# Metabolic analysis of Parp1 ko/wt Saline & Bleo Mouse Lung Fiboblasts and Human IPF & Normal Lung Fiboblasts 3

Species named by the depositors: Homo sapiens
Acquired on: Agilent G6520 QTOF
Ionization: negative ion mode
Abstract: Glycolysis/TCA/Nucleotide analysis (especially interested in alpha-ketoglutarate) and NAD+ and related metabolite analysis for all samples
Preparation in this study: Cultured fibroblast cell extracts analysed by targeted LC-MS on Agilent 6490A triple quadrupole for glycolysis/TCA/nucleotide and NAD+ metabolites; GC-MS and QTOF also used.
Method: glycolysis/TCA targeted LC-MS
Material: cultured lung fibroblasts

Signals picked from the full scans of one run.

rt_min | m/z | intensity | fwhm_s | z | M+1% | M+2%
5.15 | 286.105 | 6.2e2 | 15 | - | - | -
5.15 | 197.805 | 5.7e2 | 19 | - | - | -
5.17 | 113.019 | 1.1e3 | 7 | - | - | -
5.17 | 387.013 | 7.6e2 | 29 | - | - | -
5.17 | 1031.009 | 7.6e2 | 10 | 1 | 40 | -
5.17 | 303.232 | 6.8e2 | 32 | - | - | -
5.17 | 152.928 | 5.9e2 | 9 | - | - | -
5.17 | 989.013 | 4.9e2 | 12 | - | - | -
5.19 | 388.129 | 7.9e2 | 15 | - | - | -
5.19 | 242.172 | 6.7e2 | 16 | - | - | -
5.19 | 265.146 | 6.5e2 | 6 | - | - | -
5.19 | 201.037 | 5.2e2 | 17 | - | - | -
5.20 | 151.052 | 5.9e2 | 8 | - | - | -
5.20 | 211.061 | 5.2e2 | 7 | - | - | -
5.22 | 262.061 | 8.9e2 | 122 | - | - | -
5.22 | 116.073 | 5.3e2 | 35 | - | - | -
5.24 | 299.257 | 6.9e2 | 17 | - | - | -
5.24 | 130.089 | 6.4e2 | 11 | - | - | -
5.24 | 195.027 | 6.2e2 | 5 | - | - | -
5.24 | 347.090 | 5.5e2 | 19 | - | - | -
5.24 | 187.099 | 5.1e2 | 10 | - | - | -
5.25 | 299.000 | 8.7e2 | 14 | - | - | -
5.25 | 968.999 | 6.1e2 | 19 | - | - | -
5.27 | 183.003 | 1.0e3 | 25 | - | - | -
5.27 | 330.917 | 5.4e2 | 13 | - | - | -
5.27 | 279.233 | 4.8e2 | 15 | - | - | -
5.28 | 1008.010 | 9.2e2 | 11 | - | - | -
5.28 | 242.178 | 7.6e2 | 19 | - | - | -
5.30 | 132.899 | 8.8e2 | 44 | - | - | -
5.30 | 258.921 | 7.3e2 | 7 | - | - | -
5.30 | 329.094 | 6.4e2 | 24 | - | - | -
5.32 | 152.932 | 9.2e2 | 26 | - | - | -
5.32 | 994.026 | 6.7e2 | 72 | - | - | -
5.32 | 138.020 | 6.6e2 | 33 | - | - | -
5.32 | 828.987 | 5.7e2 | 33 | - | - | -
5.33 | 709.938 | 6.9e2 | 41 | - | - | -
5.33 | 1006.975 | 5.4e2 | 30 | - | - | -
5.33 | 142.020 | 5.2e2 | 25 | - | - | -
5.35 | 121.030 | 1.1e3 | 8 | - | - | -
5.35 | 223.019 | 8.9e2 | 67 | - | - | -
5.37 | 435.084 | 7.6e2 | 14 | - | - | -
5.37 | 265.148 | 7.1e2 | 22 | - | - | -
5.37 | 725.527 | 6.9e2 | 9 | - | - | -
5.37 | 137.892 | 6.6e2 | 8 | - | - | -
5.37 | 271.156 | 6.5e2 | 9 | - | - | -
5.37 | 450.104 | 5.2e2 | 37 | - | - | -
5.40 | 137.890 | 7.3e2 | 15 | - | - | -
5.40 | 303.229 | 7.1e2 | 9 | - | - | -
5.40 | 469.946 | 5.6e2 | 18 | - | - | -
5.40 | 1036.071 | 4.9e2 | 4 | - | - | -
5.43 | 171.101 | 1.1e3 | 7 | - | - | -
5.43 | 176.986 | 8.7e2 | 10 | - | - | -
5.45 | 271.084 | 8.3e2 | 23 | - | - | -
5.45 | 330.915 | 5.1e2 | 14 | - | - | -
5.48 | 435.082 | 9.6e2 | 38 | - | - | -
5.50 | 235.180 | 8.4e2 | 15 | - | - | -
5.50 | 316.063 | 5.6e2 | 10 | - | - | -
5.50 | 322.966 | 5.5e2 | 11 | - | - | -
5.52 | 1036.063 | 6.3e2 | 4 | - | - | -
5.52 | 924.050 | 5.9e2 | 16 | - | - | -
5.53 | 388.129 | 7.5e2 | 14 | - | - | -
5.53 | 380.989 | 6.2e2 | 6 | - | - | -
5.53 | 882.027 | 6.1e2 | 8 | - | - | -
5.55 | 151.050 | 6.4e2 | 13 | - | - | -
5.55 | 286.101 | 6.3e2 | 12 | - | - | -
5.55 | 968.991 | 5.0e2 | 18 | - | - | -
5.57 | 138.020 | 5.2e2 | 12 | - | - | -
5.58 | 112.985 | 5.8e2 | 16 | - | - | -
5.58 | 325.013 | 5.7e2 | 9 | - | - | -
5.60 | 150.932 | 7.9e2 | 10 | - | - | -
5.60 | 423.092 | 7.0e2 | 19 | - | - | -
5.60 | 185.152 | 6.5e2 | 10 | - | - | -
5.62 | 174.988 | 8.6e2 | 24 | - | - | -
5.62 | 137.891 | 7.3e2 | 12 | - | - | -
5.62 | 271.155 | 6.5e2 | 23 | - | - | -
5.63 | 211.064 | 8.3e2 | 25 | - | - | -
5.63 | 316.063 | 8.2e2 | 33 | - | - | -
5.63 | 311.171 | 6.3e2 | 6 | - | - | -
5.65 | 197.807 | 7.0e2 | 55 | - | - | -
5.67 | 357.932 | 1.0e3 | 37 | - | - | -
5.67 | 999.016 | 7.9e2 | 30 | - | - | -
5.67 | 603.962 | 7.6e2 | 10 | - | - | -
5.68 | 116.930 | 8.1e2 | 10 | - | - | -
5.68 | 299.003 | 8.1e2 | 5 | - | - | -
5.68 | 187.098 | 6.2e2 | 6 | - | - | -
5.68 | 1015.977 | 5.1e2 | 9 | - | - | -
5.70 | 223.024 | 7.6e2 | 9 | - | - | -
5.70 | 724.486 | 5.2e2 | 9 | - | - | -
5.70 | 709.944 | 5.1e2 | 13 | - | - | -
5.72 | 417.071 | 9.0e2 | 23 | - | - | -
5.72 | 276.049 | 7.6e2 | 102 | - | - | -
5.72 | 312.910 | 5.6e2 | 14 | - | - | -
5.73 | 176.989 | 9.4e2 | 13 | - | - | -
5.73 | 210.930 | 7.6e2 | 26 | - | - | -
5.73 | 828.989 | 7.4e2 | 19 | - | - | -
5.73 | 1005.011 | 6.3e2 | 25 | - | - | -
5.73 | 989.019 | 6.1e2 | 7 | - | - | -
5.73 | 840.006 | 5.8e2 | 10 | - | - | -
5.73 | 960.974 | 5.6e2 | 22 | - | - | -
5.73 | 325.182 | 5.0e2 | 15 | - | - | -
5.75 | 242.175 | 7.4e2 | 29 | - | - | -
5.80 | 235.182 | 1.0e3 | 11 | - | - | -
5.80 | 286.098 | 6.1e2 | 6 | - | - | -
5.82 | 235.178 | 8.5e2 | 33 | - | - | -
5.82 | 177.039 | 7.9e2 | 38 | - | - | -
5.82 | 293.172 | 5.3e2 | 6 | - | - | -
5.82 | 185.152 | 4.8e2 | 7 | - | - | -
5.83 | 130.088 | 6.6e2 | 30 | - | - | -
5.85 | 1008.011 | 9.0e2 | 7 | - | - | -
5.85 | 262.058 | 8.8e2 | 7 | - | - | -
5.85 | 709.939 | 7.9e2 | 41 | - | - | -
5.85 | 357.934 | 6.8e2 | 7 | - | - | -
5.85 | 1092.136 | 6.0e2 | 38 | - | - | -
5.86 | 347.010 | 9.0e2 | 33 | - | - | -
5.86 | 142.019 | 6.9e2 | 12 | - | - | -
5.86 | 469.943 | 6.8e2 | 35 | - | - | -
5.86 | 422.993 | 5.8e2 | 11 | - | - | -
5.86 | 210.933 | 5.7e2 | 14 | - | - | -
5.86 | 1006.979 | 5.6e2 | 16 | - | - | -
5.86 | 858.974 | 5.5e2 | 28 | - | - | -
5.86 | 387.011 | 5.4e2 | 10 | - | - | -
5.86 | 960.993 | 5.1e2 | 7 | - | - | -
5.86 | 1036.066 | 5.0e2 | 13 | - | - | -
5.86 | 692.972 | 5.0e2 | 30 | - | - | -
5.86 | 242.218 | 5.0e2 | 7 | - | - | -
5.88 | 250.039 | 9.4e2 | 112 | - | - | -
5.88 | 999.026 | 7.5e2 | 5 | - | - | -
5.88 | 340.993 | 6.2e2 | 9 | - | - | -
5.88 | 277.046 | 5.4e2 | 25 | - | - | -
5.90 | 1034.992 | 8.0e2 | 46 | - | - | -
5.90 | 339.025 | 7.4e2 | 17 | - | - | -
5.90 | 195.032 | 6.3e2 | 27 | - | - | -
5.90 | 158.083 | 5.6e2 | 13 | - | - | -
5.90 | 265.150 | 5.3e2 | 14 | - | - | -
5.91 | 299.000 | 8.2e2 | 24 | - | - | -
5.91 | 269.246 | 7.0e2 | 18 | - | - | -
5.93 | 276.050 | 5.7e2 | 17 | - | - | -
5.95 | 279.233 | 5.9e2 | 14 | - | - | -
5.96 | 262.060 | 9.4e2 | 24 | - | - | -
5.96 | 174.993 | 8.4e2 | 12 | - | - | -
5.98 | 897.022 | 9.1e2 | 17 | - | - | -
5.98 | 503.964 | 6.3e2 | 16 | - | - | -
6.01 | 258.986 | 5.0e2 | 7 | - | - | -
6.03 | 417.071 | 8.2e2 | 23 | - | - | -
6.03 | 329.089 | 8.0e2 | 10 | - | - | -
6.03 | 388.135 | 6.2e2 | 18 | - | - | -
6.05 | 195.028 | 6.9e2 | 14 | - | - | -
6.05 | 345.010 | 6.8e2 | 27 | - | - | -
6.05 | 245.042 | 5.1e2 | 8 | - | - | -
6.06 | 183.004 | 1.1e3 | 22 | - | - | -
6.06 | 603.957 | 9.6e2 | 14 | - | - | -
6.06 | 884.006 | 9.0e2 | 46 | - | - | -
6.06 | 593.979 | 8.6e2 | 11 | - | - | -
6.06 | 984.988 | 7.9e2 | 15 | - | - | -
6.06 | 969.001 | 7.6e2 | 56 | - | - | -
6.06 | 828.987 | 7.2e2 | 17 | - | - | -
6.06 | 181.003 | 6.4e2 | 14 | - | - | -
6.06 | 303.232 | 6.3e2 | 13 | - | - | -
6.06 | 909.056 | 5.2e2 | 20 | - | - | -
6.06 | 210.928 | 5.2e2 | 10 | - | - | -
6.06 | 909.992 | 5.1e2 | 19 | - | - | -
6.06 | 195.035 | 5.0e2 | 7 | - | - | -
6.06 | 293.179 | 4.9e2 | 21 | - | - | -
6.06 | 952.023 | 4.8e2 | 16 | - | - | -
6.08 | 171.101 | 1.0e3 | 59 | - | - | -
6.08 | 199.168 | 9.4e2 | 94 | - | - | -
6.08 | 151.053 | 8.6e2 | 14 | - | - | -
6.08 | 1176.233 | 8.6e2 | 17 | 1 | 49 | -
6.08 | 593.973 | 7.9e2 | 10 | - | - | -
6.08 | 137.891 | 7.4e2 | 32 | - | - | -
6.08 | 189.007 | 5.0e2 | 13 | - | - | -
6.10 | 357.929 | 9.1e2 | 26 | - | - | -
6.10 | 423.091 | 6.7e2 | 18 | - | - | -
6.10 | 858.972 | 6.5e2 | 22 | - | - | -
6.10 | 277.050 | 5.9e2 | 7 | - | - | -
6.10 | 469.009 | 5.6e2 | 10 | - | - | -
6.10 | 429.010 | 5.2e2 | 20 | - | - | -
6.10 | 1015.980 | 4.9e2 | 16 | - | - | -
6.11 | 347.011 | 8.7e2 | 18 | - | - | -
6.11 | 158.080 | 6.6e2 | 14 | - | - | -
6.11 | 994.028 | 6.4e2 | 40 | - | - | -
6.11 | 449.100 | 5.5e2 | 30 | - | - | -
6.13 | 223.021 | 9.2e2 | 25 | - | - | -
6.13 | 387.012 | 6.7e2 | 13 | - | - | -
6.13 | 725.523 | 6.3e2 | 23 | - | - | -
6.13 | 960.983 | 6.1e2 | 26 | - | - | -
6.13 | 325.011 | 5.8e2 | 13 | - | - | -
6.15 | 388.818 | 4.8e2 | 38 | - | - | -
6.16 | 277.044 | 5.7e2 | 9 | - | - | -
6.16 | 210.933 | 5.4e2 | 16 | - | - | -
6.18 | 138.019 | 9.0e2 | 27 | - | - | -
6.18 | 197.807 | 5.4e2 | 30 | - | - | -
6.18 | 983.254 | 5.3e2 | 11 | - | - | -
6.18 | 142.021 | 5.0e2 | 17 | - | - | -
6.20 | 249.974 | 5.6e2 | 64 | - | - | -
6.21 | 435.081 | 8.4e2 | 60 | - | - | -
6.23 | 271.155 | 6.1e2 | 5 | - | - | -
6.23 | 469.950 | 6.1e2 | 5 | - | - | -
6.25 | 299.005 | 6.7e2 | 11 | - | - | -
6.25 | 211.066 | 5.8e2 | 8 | - | - | -
6.26 | 116.072 | 5.9e2 | 13 | - | - | -
6.28 | 210.929 | 6.8e2 | 31 | - | - | -
6.28 | 279.230 | 4.8e2 | 7 | - | - | -
6.30 | 192.957 | 4.8e2 | 23 | - | - | -
6.31 | 181.006 | 6.6e2 | 57 | - | - | -
6.31 | 1005.008 | 5.6e2 | 44 | - | - | -
6.36 | 347.089 | 5.8e2 | 13 | - | - | -
6.40 | 329.093 | 6.3e2 | 52 | - | - | -
6.40 | 130.087 | 6.2e2 | 31 | - | - | -
6.40 | 225.078 | 5.8e2 | 30 | - | - | -
6.40 | 277.048 | 5.5e2 | 11 | - | - | -
6.41 | 593.973 | 6.5e2 | 35 | - | - | -
6.41 | 187.097 | 6.1e2 | 63 | - | - | -
6.41 | 340.994 | 5.9e2 | 7 | - | - | -
6.41 | 195.030 | 5.7e2 | 5 | - | - | -
6.41 | 449.098 | 5.0e2 | 7 | - | - | -
6.41 | 134.046 | 4.9e2 | 20 | - | - | -
6.43 | 325.012 | 5.9e2 | 22 | - | - | -
6.43 | 265.145 | 5.9e2 | 8 | - | - | -
6.43 | 242.175 | 5.6e2 | 24 | - | - | -
6.43 | 115.039 | 5.3e2 | 13 | - | - | -
6.44 | 345.084 | 1.1e3 | 19 | - | - | -
6.44 | 177.037 | 8.2e2 | 22 | - | - | -
6.44 | 257.240 | 5.6e2 | 8 | - | - | -
6.46 | 999.018 | 9.3e2 | 11 | - | - | -
6.46 | 151.052 | 7.0e2 | 12 | - | - | -
6.46 | 174.989 | 6.6e2 | 8 | - | - | -
6.46 | 982.294 | 5.9e2 | 7 | - | - | -
6.46 | 388.127 | 5.7e2 | 15 | - | - | -
6.48 | 183.005 | 8.4e2 | 26 | - | - | -
6.48 | 345.011 | 5.8e2 | 8 | - | - | -
6.48 | 387.013 | 5.0e2 | 14 | - | - | -
6.49 | 142.019 | 5.8e2 | 20 | - | - | -
6.49 | 201.035 | 5.7e2 | 8 | - | - | -
6.51 | 994.025 | 6.8e2 | 36 | - | - | -
6.51 | 195.033 | 5.3e2 | 5 | - | - | -
6.51 | 245.043 | 4.9e2 | 11 | - | - | -
6.53 | 340.989 | 6.1e2 | 7 | - | - | -
6.53 | 158.083 | 5.0e2 | 8 | - | - | -
6.54 | 469.945 | 6.0e2 | 16 | - | - | -
6.56 | 347.084 | 6.2e2 | 25 | - | - | -
6.56 | 423.093 | 6.0e2 | 14 | - | - | -
6.56 | 197.808 | 5.1e2 | 8 | - | - | -
6.58 | 177.041 | 7.4e2 | 12 | - | - | -
6.59 | 249.972 | 5.0e2 | 11 | - | - | -
6.61 | 417.071 | 7.2e2 | 19 | - | - | -
6.61 | 271.087 | 6.7e2 | 10 | - | - | -
6.63 | 347.012 | 1.1e3 | 8 | - | - | -
6.63 | 171.101 | 8.9e2 | 15 | - | - | -
6.63 | 481.964 | 6.6e2 | 28 | - | - | -
6.63 | 387.016 | 6.5e2 | 19 | - | - | -
6.63 | 388.126 | 6.1e2 | 11 | - | - | -
6.63 | 116.073 | 6.1e2 | 28 | - | - | -
6.63 | 303.228 | 6.0e2 | 14 | - | - | -
6.63 | 1036.061 | 5.7e2 | 67 | - | - | -
6.64 | 978.976 | 1.0e3 | 66 | - | - | -
6.64 | 757.979 | 8.3e2 | 70 | - | - | -
6.64 | 152.931 | 8.0e2 | 9 | - | - | -
6.64 | 113.021 | 7.7e2 | 46 | - | - | -
6.64 | 195.029 | 7.1e2 | 8 | - | - | -
6.64 | 201.038 | 5.7e2 | 12 | - | - | -
6.66 | 293.176 | 6.2e2 | 42 | - | - | -
6.71 | 883.999 | 6.4e2 | 12 | - | - | -
6.73 | 197.804 | 6.2e2 | 6 | - | - | -
6.73 | 280.969 | 5.3e2 | 18 | - | - | -
6.73 | 195.811 | 5.3e2 | 12 | - | - | -
6.74 | 177.038 | 7.8e2 | 11 | - | - | -
6.74 | 417.074 | 6.7e2 | 8 | - | - | -
6.76 | 192.954 | 4.9e2 | 19 | - | - | -
6.78 | 132.899 | 8.2e2 | 85 | - | - | -
6.81 | 286.104 | 5.6e2 | 18 | - | - | -
6.83 | 151.052 | 8.1e2 | 24 | - | - | -
6.84 | 999.022 | 6.5e2 | 10 | - | - | -
6.84 | 340.992 | 6.1e2 | 18 | - | - | -
6.84 | 242.218 | 5.4e2 | 36 | - | - | -
6.86 | 269.246 | 7.8e2 | 12 | - | - | -
6.86 | 469.941 | 6.7e2 | 27 | - | - | -
6.86 | 388.132 | 6.6e2 | 32 | - | - | -
6.88 | 265.147 | 6.5e2 | 29 | - | - | -
6.88 | 197.807 | 6.0e2 | 14 | - | - | -
6.88 | 347.086 | 5.9e2 | 19 | - | - | -
6.88 | 303.232 | 5.7e2 | 29 | - | - | -
6.89 | 194.056 | 5.4e2 | 15 | - | - | -
6.91 | 262.064 | 8.0e2 | 6 | - | - | -
6.91 | 276.047 | 5.8e2 | 11 | - | - | -
6.91 | 277.046 | 5.4e2 | 28 | - | - | -
6.91 | 425.092 | 4.9e2 | 18 | - | - | -
6.93 | 150.933 | 1.0e3 | 37 | - | - | -
6.93 | 279.229 | 6.5e2 | 15 | - | - | -
6.93 | 969.002 | 6.0e2 | 28 | - | - | -
6.93 | 201.033 | 5.0e2 | 7 | - | - | -
6.93 | 185.154 | 4.8e2 | 11 | - | - | -
6.94 | 897.018 | 1.0e3 | 83 | - | - | -
6.96 | 225.083 | 8.2e2 | 6 | - | - | -
6.96 | 330.917 | 7.3e2 | 26 | - | - | -
6.96 | 960.972 | 5.4e2 | 8 | - | - | -
6.98 | 985.004 | 5.1e2 | 15 | - | - | -
6.99 | 387.024 | 6.9e2 | 6 | - | - | -
7.01 | 262.060 | 7.6e2 | 17 | - | - | -
7.01 | 839.999 | 4.9e2 | 16 | - | - | -
7.03 | 1006.976 | 5.3e2 | 47 | - | - | -
7.04 | 449.098 | 6.8e2 | 65 | - | - | -
7.04 | 195.030 | 6.7e2 | 8 | - | - | -
7.04 | 187.098 | 5.7e2 | 18 | - | - | -
7.04 | 115.039 | 5.0e2 | 16 | - | - | -
7.06 | 357.930 | 9.1e2 | 90 | - | - | -
7.06 | 999.020 | 8.1e2 | 7 | - | - | -
7.06 | 276.048 | 7.0e2 | 8 | - | - | -
7.06 | 129.053 | 5.4e2 | 6 | - | - | -
7.06 | 1047.001 | 5.0e2 | 13 | - | - | -
7.09 | 171.101 | 1.0e3 | 15 | - | - | -
7.09 | 435.084 | 8.4e2 | 27 | - | - | -
7.09 | 209.069 | 8.2e2 | 119 | - | - | -
7.09 | 293.177 | 6.1e2 | 12 | - | - | -
7.11 | 884.007 | 7.7e2 | 79 | - | - | -
7.11 | 211.066 | 6.4e2 | 15 | - | - | -
7.11 | 286.103 | 6.0e2 | 25 | - | - | -
7.11 | 152.928 | 5.8e2 | 10 | - | - | -
7.11 | 352.858 | 5.0e2 | 21 | - | - | -
7.12 | 194.054 | 7.6e2 | 8 | - | - | -
7.12 | 828.984 | 7.1e2 | 32 | - | - | -
7.12 | 271.158 | 5.5e2 | 10 | - | - | -
7.14 | 250.037 | 8.8e2 | 17 | - | - | -
7.14 | 210.932 | 6.9e2 | 9 | - | - | -
7.17 | 158.126 | 6.7e2 | 36 | - | - | -
7.17 | 387.013 | 5.6e2 | 17 | - | - | -
7.19 | 242.176 | 8.6e2 | 8 | - | - | -
7.21 | 999.020 | 9.5e2 | 25 | - | - | -
7.21 | 299.001 | 9.0e2 | 20 | - | - | -
7.21 | 481.961 | 8.0e2 | 26 | - | - | -
7.21 | 113.021 | 7.6e2 | 27 | - | - | -
7.21 | 469.946 | 7.1e2 | 9 | - | - | -
7.21 | 277.042 | 5.2e2 | 6 | - | - | -
7.21 | 840.000 | 5.2e2 | 9 | - | - | -
7.24 | 340.993 | 6.3e2 | 17 | - | - | -
7.26 | 151.049 | 6.5e2 | 22 | - | - | -
7.27 | 176.989 | 1.1e3 | 53 | - | - | -
7.29 | 199.165 | 5.4e2 | 10 | - | - | -
7.29 | 192.956 | 5.1e2 | 7 | - | - | -
7.31 | 116.072 | 6.9e2 | 29 | - | - | -
7.31 | 265.145 | 6.6e2 | 46 | - | - | -
7.34 | 347.005 | 8.1e2 | 13 | - | - | -
7.34 | 968.999 | 7.4e2 | 26 | - | - | -
7.34 | 603.953 | 6.8e2 | 14 | - | - | -
7.34 | 345.012 | 6.0e2 | 10 | - | - | -
7.34 | 303.232 | 5.6e2 | 32 | - | - | -
7.36 | 437.099 | 5.0e2 | 18 | - | - | -
7.37 | 277.047 | 7.3e2 | 10 | - | - | -
7.39 | 137.890 | 7.1e2 | 31 | - | - | -
7.41 | 286.100 | 6.4e2 | 19 | - | - | -
7.41 | 709.943 | 6.3e2 | 52 | - | - | -
7.41 | 347.085 | 6.0e2 | 19 | - | - | -
7.41 | 962.996 | 5.7e2 | 18 | - | - | -
7.42 | 796.023 | 7.4e2 | 8 | - | - | -
7.44 | 388.131 | 7.1e2 | 41 | - | - | -
7.46 | 250.040 | 8.8e2 | 14 | - | - | -
7.46 | 303.235 | 6.9e2 | 11 | - | - | -
7.47 | 481.958 | 7.0e2 | 10 | - | - | -
7.47 | 269.245 | 6.3e2 | 9 | - | - | -
7.47 | 858.976 | 6.2e2 | 99 | - | - | -
7.49 | 330.917 | 7.1e2 | 62 | - | - | -
7.51 | 329.092 | 7.0e2 | 17 | - | - | -
7.54 | 293.177 | 5.8e2 | 31 | - | - | -
7.56 | 92.928 | 7.7e2 | 31 | - | - | -
7.56 | 249.970 | 5.9e2 | 6 | - | - | -
7.56 | 130.085 | 5.5e2 | 7 | - | - | -
7.57 | 258.920 | 8.7e2 | 39 | - | - | -
7.57 | 435.082 | 8.5e2 | 78 | - | - | -
7.57 | 417.072 | 8.2e2 | 57 | - | - | -
7.57 | 152.929 | 6.4e2 | 7 | - | - | -
7.57 | 481.965 | 5.4e2 | 10 | - | - | -
7.59 | 311.168 | 9.2e2 | 66 | - | - | -
7.59 | 199.169 | 7.2e2 | 49 | - | - | -
7.59 | 130.089 | 6.5e2 | 31 | - | - | -
7.59 | 286.097 | 5.3e2 | 11 | - | - | -
7.61 | 197.806 | 5.6e2 | 18 | - | - | -
7.61 | 192.958 | 4.9e2 | 25 | - | - | -
7.64 | 223.019 | 8.3e2 | 95 | - | - | -
7.64 | 151.049 | 5.9e2 | 9 | - | - | -
7.64 | 201.035 | 5.4e2 | 19 | - | - | -
7.64 | 1010.027 | 5.1e2 | 10 | - | - | -
7.65 | 276.048 | 8.1e2 | 31 | - | - | -
7.65 | 195.034 | 5.3e2 | 5 | - | - | -
7.67 | 211.065 | 6.9e2 | 11 | - | - | -
7.69 | 176.989 | 9.8e2 | 50 | - | - | -
7.69 | 305.247 | 7.5e2 | 101 | - | - | -
7.69 | 469.944 | 7.1e2 | 17 | - | - | -
7.69 | 984.991 | 6.8e2 | 7 | - | - | -
7.69 | 1036.060 | 6.3e2 | 33 | - | - | -
7.70 | 151.052 | 1.0e3 | 8 | - | - | -
7.70 | 150.933 | 8.8e2 | 54 | - | - | -
7.70 | 884.008 | 8.5e2 | 28 | - | - | -
7.70 | 174.990 | 7.8e2 | 21 | - | - | -
7.70 | 1034.989 | 7.7e2 | 69 | - | - | -
7.70 | 828.991 | 7.3e2 | 14 | - | - | -
7.70 | 1006.988 | 5.4e2 | 5 | - | - | -
7.70 | 113.022 | 5.0e2 | 7 | - | - | -
7.70 | 1005.009 | 4.9e2 | 43 | - | - | -
7.74 | 897.018 | 1.1e3 | 36 | - | - | -
7.74 | 183.004 | 1.0e3 | 32 | - | - | -
